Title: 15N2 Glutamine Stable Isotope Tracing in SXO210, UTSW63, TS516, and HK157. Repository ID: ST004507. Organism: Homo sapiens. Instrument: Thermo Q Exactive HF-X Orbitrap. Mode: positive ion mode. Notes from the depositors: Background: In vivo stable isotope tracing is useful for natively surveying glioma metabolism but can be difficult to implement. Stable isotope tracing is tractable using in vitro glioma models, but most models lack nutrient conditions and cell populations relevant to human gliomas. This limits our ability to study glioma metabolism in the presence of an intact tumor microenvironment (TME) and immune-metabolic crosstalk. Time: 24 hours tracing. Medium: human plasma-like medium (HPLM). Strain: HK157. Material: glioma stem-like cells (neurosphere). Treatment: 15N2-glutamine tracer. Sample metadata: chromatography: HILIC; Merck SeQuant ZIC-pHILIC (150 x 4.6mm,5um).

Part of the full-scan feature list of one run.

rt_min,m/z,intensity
1.10,716.520,4.2e5
1.10,527.994,4.1e5
1.10,512.984,3.9e5
1.10,664.454,3.6e5
1.10,80.049,3.5e5
1.10,423.273,3.3e5
1.10,807.573,3.2e5
1.10,725.529,3.2e5
1.10,743.575,3.0e5
1.10,210.184,2.8e5
1.10,795.570,2.7e5
1.10,719.539,2.5e5
1.10,503.318,2.5e5
1.10,672.908,2.3e5
1.10,645.424,2.3e5
1.10,606.366,2.2e5
1.10,350.304,2.0e5
1.10,811.666,1.8e5
1.10,194.161,1.7e5
1.10,300.860,1.7e5
1.10,174.135,1.6e5
1.12,650.394,3.3e5
1.12,123.116,2.8e5
1.12,259.245,2.8e5
1.12,694.419,2.8e5
1.12,371.046,2.6e5
1.12,335.253,2.3e5
1.12,421.258,2.2e5
1.12,163.132,2.0e5
1.12,730.591,1.8e5
1.12,147.116,1.7e5
1.12,542.669,1.7e5
1.12,578.520,1.6e5
1.12,212.172,1.5e5
1.13,118.065,3.9e5
1.13,200.164,2.6e5
1.13,113.059,2.2e5
1.13,760.460,2.1e5
1.13,648.378,1.9e5
1.13,371.370,1.8e5
1.13,228.202,1.4e5
1.15,763.598,4.4e5
1.15,358.367,4.3e5
1.15,149.096,3.1e5
1.15,702.504,2.5e5
1.15,251.184,2.5e5
1.15,702.560,2.0e5
1.15,424.341,1.7e5
1.15,513.318,1.4e5
1.15,90.091,1.3e5
1.15,199.188,1.3e5
1.17,328.320,2.8e5
1.17,652.409,2.1e5
1.17,562.341,1.7e5
1.17,343.339,1.7e5
1.17,151.111,1.5e5
1.17,155.106,1.4e5
1.17,782.973,1.2e5
1.17,228.260,7.7e4
1.19,232.190,1.4e5
1.19,128.107,1.3e5
1.19,123.055,8.8e4
1.21,429.375,2.4e5
1.21,115.075,1.1e5
1.21,135.080,9.6e4
1.21,377.232,9.0e4
1.21,273.261,7.5e4
1.21,374.362,6.5e4
1.23,314.304,4.5e5
1.23,520.331,3.3e5
1.23,791.560,1.7e5
1.23,328.232,1.2e5
1.23,815.691,9.5e4
1.25,242.247,3.2e5
1.25,292.275,2.0e5
1.25,99.080,1.2e5
1.25,464.142,9.4e4
1.25,756.582,7.2e4
1.27,263.081,1.5e5
1.27,560.327,1.1e5
1.27,186.148,7.6e4
1.29,246.151,3.9e5
1.29,216.195,2.6e5
1.29,104.107,1.1e5
1.29,152.128,1.0e5
1.29,297.190,8.6e4
1.31,315.307,1.2e5
1.31,257.221,1.1e5
1.31,157.083,1.1e5
1.31,351.247,7.8e4
1.32,482.234,4.0e5
1.32,388.392,3.6e5
1.32,258.278,2.7e5
1.32,193.143,1.4e5
1.32,326.377,1.1e5
1.32,702.505,9.6e4
1.34,476.305,3.9e5
1.34,124.087,3.9e5
1.34,401.344,2.4e5
1.34,843.592,1.8e5
1.34,314.216,1.6e5
1.34,741.527,1.5e5
1.34,399.328,1.4e5
1.34,152.106,1.2e5
1.34,571.685,1.1e5
1.34,360.379,1.0e5
1.34,785.488,9.4e4
1.34,483.218,8.6e4
1.34,72.566,8.2e4
1.34,154.122,7.4e4
1.34,158.117,6.7e4
1.34,111.055,6.2e4
1.34,188.092,6.2e4
1.36,332.318,4.1e5
1.36,156.138,3.0e5
1.36,198.127,2.2e5
1.36,371.226,1.7e5
1.36,841.575,1.4e5
1.36,137.132,1.3e5
1.36,523.357,1.2e5
1.36,316.265,1.1e5
1.36,740.520,1.1e5
1.36,412.414,6.2e4
1.38,327.200,2.9e5
1.38,318.299,1.6e5
1.38,290.359,1.3e5
1.38,824.553,1.1e5
1.38,123.080,1.0e5
1.38,272.185,8.1e4
1.38,72.566,6.8e4
1.40,290.278,1.8e5
1.40,360.374,1.7e5
1.40,360.487,1.3e5
1.40,814.556,1.0e5
1.40,415.253,8.6e4
1.42,398.325,4.6e5
1.42,372.309,3.1e5
1.42,360.376,2.1e5
1.42,340.393,1.9e5
1.42,253.164,1.4e5
1.42,525.373,1.2e5
1.44,332.441,3.5e5
1.44,116.070,2.2e5
1.44,84.080,1.5e5
1.44,725.554,1.4e5
1.44,167.106,1.1e5
1.44,226.190,1.0e5
1.44,766.571,6.6e4
1.44,77.577,6.5e4
1.46,286.273,1.9e5
1.46,243.206,1.4e5
1.46,142.116,9.7e4
1.46,90.090,7.2e4
1.46,606.368,6.9e4
1.46,752.518,4.9e4
1.48,443.231,2.8e5
1.48,268.299,2.1e5
1.48,304.286,1.5e5
1.48,150.112,1.4e5
1.48,334.294,1.2e5
1.48,85.076,9.8e4
1.48,771.511,8.6e4
1.48,296.294,7.9e4
1.48,774.540,7.4e4
1.48,172.152,7.3e4
1.48,159.112,6.4e4
1.48,113.115,6.0e4
1.50,371.326,3.4e5
1.50,83.081,2.7e5
1.50,304.247,2.2e5
1.50,312.361,2.0e5
1.50,497.341,1.8e5
1.50,261.130,1.7e5
1.50,301.292,1.1e5
1.50,108.080,1.1e5
1.50,529.000,8.2e4
1.50,92.057,7.9e4
1.50,187.143,7.3e4
1.50,330.747,7.0e4
1.50,626.519,6.6e4
1.52,482.322,1.7e5
1.52,838.558,1.1e5
1.52,114.097,8.5e4
1.52,231.250,8.4e4
1.52,226.216,8.0e4
1.52,103.086,7.3e4
1.54,332.345,3.8e5
1.54,272.221,3.4e5
1.54,524.369,3.2e5
1.54,99.055,2.5e5
1.54,333.448,1.3e5
1.54,157.083,1.3e5
1.54,96.080,1.3e5
1.54,277.104,1.3e5
1.54,360.490,1.2e5
1.54,798.634,8.3e4
1.54,785.988,8.0e4
1.54,774.632,7.5e4
1.54,792.494,6.0e4
1.55,254.210,4.5e5
